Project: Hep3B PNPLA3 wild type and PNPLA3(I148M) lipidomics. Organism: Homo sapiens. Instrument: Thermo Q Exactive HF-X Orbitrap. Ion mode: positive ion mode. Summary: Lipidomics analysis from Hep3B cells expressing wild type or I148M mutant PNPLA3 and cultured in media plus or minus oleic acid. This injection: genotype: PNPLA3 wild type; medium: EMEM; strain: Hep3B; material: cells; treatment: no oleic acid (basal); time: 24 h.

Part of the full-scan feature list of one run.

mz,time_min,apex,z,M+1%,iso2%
1132.7721,13.60,3.0e6,1,58,20
1564.1319,13.60,1.4e6,1,75,75
1363.0751,13.60,9.5e5,-,-,-
1401.0874,13.60,8.4e5,1,80,-
1557.1670,13.60,7.2e5,-,-,-
889.6513,13.60,7.2e5,-,-,-
1528.1293,13.60,7.0e5,1,89,-
839.5637,13.60,6.2e5,-,-,-
703.6539,13.60,5.9e5,-,-,-
629.5504,13.62,6.5e6,1,38,-
792.5510,13.62,5.3e6,1,46,-
754.5352,13.62,1.9e6,1,50,-
1540.1320,13.62,1.7e6,1,86,66
1570.1767,13.62,1.5e6,1,52,-
1582.1767,13.62,1.0e6,1,86,56
1532.1560,13.62,7.7e5,1,49,-
1427.1033,13.62,7.4e5,1,69,-
859.6024,13.62,7.2e5,-,-,-
816.6282,13.62,6.8e5,-,-,-
1608.1943,13.62,5.9e5,-,-,-
591.5344,13.63,2.8e6,1,37,-
1502.1160,13.63,1.2e6,1,96,60
796.6189,13.63,1.2e6,-,-,-
851.5751,13.63,7.6e5,1,56,-
1506.1439,13.63,6.7e5,-,-,-
902.8180,13.63,6.4e5,-,-,-
1580.1631,13.63,5.6e5,-,-,-
780.9440,13.65,9.4e5,-,-,-
728.5591,13.66,3.1e6,1,37,-
770.6041,13.66,2.7e6,-,-,-
858.5977,13.66,1.2e6,-,-,-
766.5721,13.66,1.1e6,1,42,-
1364.0775,13.66,9.7e5,-,-,-
812.7060,13.66,9.5e5,-,-,-
768.3337,13.66,9.0e5,-,-,-
805.8851,13.66,5.9e5,-,-,-
819.4312,13.66,5.6e5,-,-,-
686.5735,13.68,2.0e6,1,53,-
691.5273,13.68,1.4e6,1,56,-
1534.1770,13.68,6.5e5,-,-,-
700.6068,13.68,6.4e5,-,-,-
857.6575,13.68,6.1e5,-,-,-
822.5971,13.69,6.7e6,1,56,-
860.6136,13.69,2.6e6,1,53,-
850.5726,13.69,1.4e6,-,-,-
1587.2125,13.69,5.4e5,-,-,-
645.5815,13.71,7.4e5,-,-,-
827.6658,13.71,6.0e5,1,61,-
1324.8559,13.71,5.7e5,-,-,-
850.6316,13.72,2.3e6,1,62,-
774.5346,13.72,1.1e6,-,-,-
666.6586,13.72,9.4e5,-,-,-
818.6409,13.72,7.6e5,1,77,-
922.6365,13.72,6.6e5,-,-,-
771.6071,13.75,1.1e6,-,-,-
1136.7676,13.75,8.3e5,1,75,-
1323.8508,13.75,5.3e5,-,-,-
864.5715,13.77,5.9e5,1,62,-
794.6060,13.80,4.2e6,1,60,-
771.6373,13.80,1.3e6,1,53,-
847.6904,13.80,9.5e5,1,60,-
890.6368,13.80,7.9e5,1,61,-
856.6533,13.80,6.1e5,-,-,-
208.0393,13.80,5.3e5,-,-,-
725.6078,13.80,5.3e5,-,-,-
550.5548,13.81,1.5e6,1,41,-
641.5492,13.81,7.5e5,1,29,-
970.7193,13.81,6.1e5,1,84,-
723.5107,13.81,5.9e5,-,-,-
658.5959,13.83,6.5e5,-,-,-
842.5913,13.84,2.8e6,1,54,15
1106.7560,13.84,2.4e6,1,59,19
575.5031,13.84,1.3e6,1,39,-
604.5067,13.84,1.0e6,-,-,-
713.6558,13.84,6.8e5,-,-,-
1154.0763,13.84,5.5e5,-,-,-
824.6158,13.86,5.2e6,1,53,-
820.6218,13.86,4.0e6,1,57,-
778.5751,13.86,3.2e6,1,54,-
1181.0398,13.86,2.1e6,1,74,38
610.5861,13.86,1.7e6,1,40,-
1207.9954,13.86,1.4e6,1,85,-
530.5297,13.86,7.4e5,-,-,-
264.2687,13.86,5.6e5,-,-,-
610.5407,13.87,6.9e6,1,39,12
631.4698,13.87,3.3e6,1,52,13
337.2735,13.87,2.4e6,1,26,-
313.2736,13.87,1.9e6,1,17,-
1234.0184,13.87,1.7e6,1,105,37
868.6070,13.87,1.2e6,1,66,-
684.6112,13.87,1.1e6,-,-,-
1207.0561,13.87,9.1e5,1,76,-
657.4856,13.90,3.5e6,1,35,12
601.5189,13.90,9.9e5,1,45,-
1260.0341,13.90,8.1e5,1,93,47
703.6260,13.92,3.0e6,1,29,-
707.6054,13.92,1.7e6,-,-,-
619.5298,13.92,6.2e5,1,51,-
729.6611,13.95,1.7e6,1,49,11
1006.8606,13.95,8.9e5,1,37,-
352.2458,13.95,6.2e5,-,-,-
723.6018,13.97,3.8e6,1,44,-
1027.9129,13.97,1.3e6,1,83,-
313.3212,13.97,8.8e5,-,-,-
725.6874,13.97,8.1e5,1,38,-
1237.8150,13.97,7.7e5,1,75,-
708.6094,13.97,7.5e5,-,-,-
830.5921,13.97,7.1e5,1,63,-
274.2739,14.00,2.1e6,1,20,-
1011.9060,14.00,1.1e6,1,75,30
271.1515,14.00,7.2e5,-,-,-
760.6900,14.00,5.5e5,1,46,-
290.2689,14.00,5.5e5,-,-,-
745.6552,14.01,3.6e6,-,-,-
824.6616,14.01,7.7e5,1,49,-
846.6404,14.01,5.4e5,1,49,-
570.4575,14.03,2.0e6,-,-,-
686.5740,14.04,2.2e6,1,46,18
691.5272,14.04,2.2e6,1,51,18
707.4973,14.04,1.1e6,1,57,27
658.6246,14.04,8.7e5,1,62,-
818.5667,14.06,2.4e6,1,51,-
768.5884,14.07,1.9e6,-,-,-
655.5660,14.07,1.6e6,1,43,-
641.5979,14.07,9.8e5,1,52,-
683.6084,14.09,1.9e6,-,-,-
600.5716,14.09,8.3e5,1,36,-
640.5634,14.09,8.1e5,1,52,-
369.3515,14.09,8.1e5,1,33,-
712.5876,14.10,1.6e6,1,43,-
910.6350,14.10,1.1e6,1,57,-
1566.1479,14.10,1.0e6,1,86,59
717.5433,14.10,1.0e6,-,-,-
633.5814,14.10,9.0e5,1,49,-
828.6382,14.10,8.2e5,-,-,-
618.5821,14.10,7.9e5,1,39,-
772.6209,14.12,2.4e6,1,62,-
860.6142,14.12,2.2e6,1,61,-
1540.1323,14.12,1.6e6,1,96,54
722.5960,14.12,1.2e6,-,-,-
814.5319,14.12,8.6e5,-,-,-
732.5894,14.12,5.8e5,-,-,-
717.6131,14.12,5.6e5,-,-,-
792.5511,14.13,5.5e6,1,49,-
629.5503,14.13,5.4e6,1,45,-
748.6138,14.13,2.4e6,-,-,-
667.6134,14.13,2.0e6,-,-,-
1375.8444,14.13,1.3e6,1,82,36
769.5910,14.13,8.8e5,-,-,-
866.2015,14.13,6.0e5,1,85,108
826.6314,14.15,5.9e6,1,48,-
1353.8625,14.15,4.3e6,1,75,32
888.6473,14.15,4.3e6,1,52,-
1370.8884,14.15,2.0e6,1,64,31
1120.7713,14.15,1.2e6,1,77,31
683.6573,14.15,9.1e5,-,-,-
841.6409,14.15,9.0e5,-,-,-
884.6215,14.15,5.8e5,1,46,-
1026.6755,14.15,5.5e5,1,76,-
703.6549,14.15,5.3e5,-,-,-
891.6658,14.16,1.6e6,-,-,-
660.5561,14.16,9.5e5,1,54,-
742.5723,14.16,6.9e5,-,-,-
782.6535,14.16,6.0e5,1,76,-
797.6247,14.18,2.6e6,-,-,-
574.5555,14.19,2.9e6,1,46,10
614.5481,14.19,2.5e6,1,56,-
665.5115,14.19,1.1e6,1,51,-
758.6058,14.19,1.0e6,-,-,-
872.6156,14.19,5.8e5,-,-,-
807.6349,14.21,4.2e6,1,44,14
592.5661,14.21,2.9e6,1,41,-
852.6470,14.21,1.0e6,-,-,-
804.6295,14.21,6.1e5,-,-,-
850.5703,14.21,5.8e5,1,64,-
796.6213,14.22,6.3e6,-,-,-
890.6627,14.22,3.1e6,-,-,-
823.6407,14.22,9.7e5,-,-,-
626.5138,14.24,2.5e6,1,36,-
641.5120,14.24,2.4e6,1,54,-
1198.0904,14.24,2.2e6,1,75,37
657.4854,14.24,9.8e5,-,-,-
798.6283,14.24,9.0e5,-,-,-
1229.0631,14.24,5.6e5,1,70,-
820.5844,14.25,6.3e6,1,56,-
605.5843,14.25,5.3e6,1,40,-
781.6200,14.25,2.8e6,-,-,-
636.5558,14.25,2.4e6,1,44,-
346.3331,14.25,1.8e6,-,-,-
844.5810,14.25,1.1e6,-,-,-
892.6671,14.25,7.5e5,-,-,-
886.6284,14.25,7.1e5,-,-,-
683.4994,14.25,6.1e5,-,-,-
1424.1655,14.25,5.9e5,-,-,-
862.6314,14.27,4.2e6,1,60,-
1398.1500,14.27,2.3e6,1,78,44
570.5472,14.27,1.8e6,1,55,-
662.5724,14.27,1.8e6,1,61,-
299.2579,14.27,1.8e6,-,-,-
667.5270,14.27,9.3e5,-,-,-
1610.2089,14.27,8.4e5,1,99,-
1372.1328,14.27,6.1e5,1,116,-
363.2892,14.27,5.6e5,-,-,-
938.6761,14.28,1.0e6,-,-,-
681.5817,14.28,7.7e5,-,-,-
682.5867,14.28,6.5e5,-,-,-
756.6353,14.30,2.9e6,1,41,-
795.5695,14.30,1.1e6,-,-,-
853.6489,14.30,6.4e5,-,-,-
742.5366,14.30,6.0e5,-,-,-
879.5885,14.30,5.3e5,-,-,-
852.5872,14.31,1.5e6,-,-,-
579.5345,14.31,1.4e6,-,-,-
800.5544,14.31,1.3e6,-,-,-
782.6211,14.31,1.3e6,-,-,-
598.5404,14.31,1.1e6,-,-,-
918.6207,14.31,9.9e5,1,72,-
858.6687,14.31,9.9e5,-,-,-
659.5131,14.31,8.8e5,-,-,-
738.6228,14.31,8.0e5,-,-,-
778.6156,14.31,7.7e5,-,-,-
603.4959,14.31,6.8e5,-,-,-
1586.2046,14.33,1.0e6,1,90,79
1418.1231,14.33,8.0e5,-,-,-
806.6374,14.33,6.9e5,-,-,-
788.6822,14.34,6.4e6,-,-,-
833.6514,14.34,5.8e6,-,-,-
1561.1981,14.34,3.6e6,-,-,-
1550.2097,14.34,3.2e6,-,-,-
631.5655,14.34,3.2e6,1,57,-
794.5677,14.34,2.0e6,-,-,-
788.7264,14.34,2.0e6,-,-,-
214.4290,14.34,1.9e6,-,-,-
815.6713,14.34,1.7e6,-,-,-
818.6432,14.34,1.3e6,-,-,-
1391.1051,14.34,1.2e6,1,82,-
835.6573,14.34,8.5e5,-,-,-
800.1076,14.34,8.5e5,-,-,-
1582.1775,14.34,7.8e5,-,-,-
624.5554,14.35,1.2e6,-,-,-
1572.1884,14.35,8.7e5,-,-,-
812.7070,14.35,5.9e5,-,-,-
762.5197,14.37,1.4e6,-,-,-
1546.1708,14.37,7.0e5,-,-,-
853.5885,14.37,6.8e5,-,-,-
817.6415,14.39,6.1e6,-,-,-
1602.2403,14.39,2.9e6,1,85,50
834.6535,14.39,2.7e6,-,-,-
1518.1464,14.39,1.8e6,1,107,56
807.8730,14.39,8.2e5,-,-,-
788.7015,14.40,5.4e6,1,52,-
1560.1942,14.40,3.9e6,-,-,-
789.6867,14.40,3.3e6,-,-,-
1508.1609,14.40,2.7e6,1,91,51
1551.2127,14.40,2.4e6,1,67,-
819.5936,14.40,2.0e6,-,-,-
1562.2010,14.40,1.9e6,1,55,-
789.7283,14.40,1.1e6,-,-,-
571.4610,14.40,8.2e5,-,-,-
1514.1135,14.40,7.7e5,-,-,-
1531.1489,14.40,6.4e5,-,-,-
1576.2260,14.41,5.5e6,1,89,43
782.1775,14.41,4.1e6,-,-,-
795.1350,14.41,3.8e6,-,-,-
796.1497,14.41,1.8e6,-,-,-
783.1698,14.41,1.8e6,-,-,-
740.6390,14.41,1.3e6,-,-,-
821.4740,14.41,1.0e6,-,-,-
756.4801,14.41,1.0e6,-,-,-
768.7963,14.41,1.0e6,-,-,-
1558.2381,14.41,9.8e5,-,-,-
788.1943,14.41,8.3e5,-,-,-
812.7171,14.41,7.9e5,-,-,-
784.5210,14.41,7.6e5,-,-,-
302.7887,14.41,6.3e5,-,-,-
790.0195,14.41,5.6e5,-,-,-
808.6662,14.43,2.4e6,1,70,-
752.5722,14.43,1.5e6,-,-,-
789.0367,14.43,8.6e5,-,-,-
1569.1635,14.45,8.1e5,-,-,-
302.7923,14.45,7.1e5,-,-,-
1337.8670,14.46,6.2e6,1,76,34
1354.8945,14.46,3.6e6,1,79,34
778.5759,14.46,2.0e6,1,48,-
789.5512,14.46,1.9e6,-,-,-
214.4295,14.46,1.8e6,-,-,-
1556.1604,14.46,1.5e6,-,-,-
936.6529,14.46,1.3e6,-,-,-
659.5973,14.46,1.2e6,-,-,-
681.5817,14.46,7.2e5,-,-,-
1359.8479,14.47,2.5e6,1,97,45
585.4763,14.47,5.5e5,-,-,-
1610.2089,14.49,1.2e6,1,85,-
788.2163,14.50,1.1e6,1,52,-
788.4339,14.50,1.1e6,-,-,-
1598.2061,14.50,9.9e5,-,-,-
878.5869,14.52,1.7e6,-,-,-
788.7507,14.52,1.3e6,-,-,-
1204.9047,14.52,7.4e5,-,-,-
629.5047,14.52,5.9e5,-,-,-
1172.7630,14.53,9.4e5,1,91,-
794.6232,14.53,6.9e5,-,-,-
892.6061,14.55,2.4e6,1,65,-
788.7749,14.55,1.0e6,-,-,-
808.0897,14.55,7.8e5,-,-,-
872.5675,14.55,7.7e5,1,66,-
826.5724,14.56,4.7e6,1,53,23
762.6354,14.56,1.6e6,-,-,-
800.1077,14.56,1.3e6,-,-,-
811.0997,14.56,1.3e6,-,-,-
1599.2030,14.56,1.1e6,-,-,-
946.5718,14.56,1.0e6,-,-,-
879.5875,14.56,8.6e5,-,-,-
886.6283,14.56,7.0e5,-,-,-
1204.4034,14.56,5.6e5,-,-,-
818.5913,14.58,3.6e6,-,-,-
848.6162,14.58,3.5e6,1,67,27
832.6546,14.58,2.9e6,-,-,-
644.5967,14.58,1.1e6,-,-,-
859.2502,14.58,6.9e5,1,86,-
1193.4079,14.58,6.5e5,-,-,-
567.5729,14.58,5.6e5,-,-,-
796.1419,14.59,1.3e6,-,-,-
820.5922,14.59,9.1e5,-,-,-
767.5757,14.59,6.4e5,-,-,-
626.5858,14.59,5.5e5,-,-,-
821.4711,14.61,5.2e5,-,-,-
565.5666,14.62,4.5e6,1,40,-
1584.1920,14.62,7.8e5,1,114,87
766.5732,14.62,6.4e5,-,-,-
853.5889,14.62,5.3e5,-,-,-
782.6532,14.64,2.3e6,1,44,-
655.5651,14.65,9.0e5,1,58,-
805.6334,14.65,7.1e5,-,-,-
631.5657,14.65,6.8e5,-,-,-
1120.7708,14.65,6.1e5,1,69,-
764.6398,14.65,5.7e5,1,63,-
807.6351,14.67,4.2e6,1,45,12
662.5721,14.67,9.0e5,1,67,-
615.4872,14.67,8.2e5,-,-,-
1311.8519,14.68,4.8e6,1,66,33
1328.8781,14.68,2.6e6,1,73,30
1333.8339,14.68,2.1e6,1,66,27
780.5527,14.68,6.9e5,-,-,-
214.4305,14.70,9.3e5,-,-,-
1006.8602,14.70,7.9e5,-,-,-
1353.8639,14.70,5.9e5,1,86,-
891.6658,14.71,1.1e6,-,-,-
227.0703,14.73,1.4e6,-,-,-
1124.7662,14.73,1.3e6,1,62,-
858.6691,14.73,7.3e5,-,-,-
667.5271,14.73,5.5e5,-,-,-
844.6074,14.74,3.3e6,1,53,16
988.7308,14.74,2.2e6,1,71,24
686.5727,14.79,5.7e6,1,55,-
707.4994,14.79,2.2e6,1,51,21
788.6838,14.79,1.1e6,-,-,-
691.5273,14.80,4.3e6,1,43,-
341.3052,14.80,8.1e5,-,-,-
842.6547,14.81,1.8e6,-,-,-
777.6201,14.83,2.7e6,-,-,-
729.6613,14.83,1.9e6,-,-,-
781.5843,14.83,7.0e5,-,-,-
480.5141,14.83,7.0e5,1,51,-
745.6564,14.84,4.0e6,-,-,-
1005.8562,14.84,1.2e6,-,-,-
860.6152,14.84,9.8e5,-,-,-
1028.9174,14.84,7.1e5,1,53,-
723.6018,14.86,3.9e6,1,45,-
614.5866,14.86,8.4e5,-,-,-
725.6876,14.86,7.6e5,-,-,-
271.1515,14.86,7.5e5,-,-,-
615.5903,14.86,6.5e5,-,-,-
780.5910,14.86,5.7e5,-,-,-
776.6165,14.87,5.8e6,-,-,-
654.5797,14.87,1.3e6,1,35,-
632.5976,14.87,9.2e5,1,39,-
730.6616,14.87,8.8e5,-,-,-
778.6238,14.87,7.7e5,-,-,-
1116.7794,14.87,6.3e5,1,74,-
734.6056,14.87,5.8e5,-,-,-
1151.8142,14.89,2.7e6,1,65,30
861.6189,14.89,5.7e5,-,-,-
688.5875,14.90,3.5e6,1,49,12
1156.7699,14.90,2.2e6,1,58,22
707.6053,14.90,1.5e6,-,-,-
709.5177,14.90,1.1e6,1,54,-
671.5613,14.90,7.3e5,1,37,-
630.6182,14.90,6.8e5,1,49,-
693.5436,14.92,2.5e6,1,50,16
1027.9132,14.92,1.1e6,-,-,-
868.6064,14.92,9.7e5,1,73,-
831.6944,14.93,1.1e6,1,59,-
818.6465,14.95,8.4e5,1,66,-
714.6034,14.97,2.6e6,1,57,13
719.5591,14.97,2.2e6,1,57,16
796.6645,14.97,1.2e6,1,52,24
735.5327,14.97,9.9e5,1,54,-
828.6923,14.97,6.4e5,-,-,-
822.6377,14.98,2.1e6,1,49,15
